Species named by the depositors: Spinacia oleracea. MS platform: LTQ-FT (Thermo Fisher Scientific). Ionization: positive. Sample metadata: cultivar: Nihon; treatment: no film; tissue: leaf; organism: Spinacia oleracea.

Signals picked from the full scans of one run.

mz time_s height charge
1009.285 1304 9.8e3 -
551.854 1304 9.5e3 -
788.217 1306 2.2e4 1
525.182 1306 1.8e4 -
811.920 1308 2.9e4 -
542.209 1308 1.2e4 -
785.252 1308 1.2e4 -
908.657 1308 1.1e4 -
810.889 1308 1.0e4 -
614.294 1310 2.9e4 -
350.117 1310 2.1e4 -
840.258 1310 2.1e4 -
789.802 1310 1.7e4 -
469.354 1310 1.0e4 -
994.691 1312 2.7e4 -
994.441 1312 2.2e4 2
897.409 1312 1.4e4 -
391.285 1312 7.3e3 -
833.217 1316 2.3e4 -
460.725 1316 1.7e4 -
943.348 1316 8.4e3 -
803.226 1316 7.6e3 -
327.692 1316 7.3e3 -
236.184 1318 2.2e4 -
1291.904 1318 1.3e4 -
460.690 1318 1.2e4 -
368.567 1318 1.0e4 -
425.256 1318 9.6e3 -
502.571 1318 9.5e3 -
359.742 1318 7.4e3 -
1137.224 1320 2.8e4 -
347.077 1320 2.4e4 -
502.583 1320 2.3e4 -
1382.046 1320 2.2e4 -
460.701 1320 2.2e4 -
1105.652 1320 2.2e4 -
394.888 1320 2.1e4 -
425.263 1320 2.0e4 -
921.383 1320 2.0e4 -
1279.463 1320 1.9e4 1
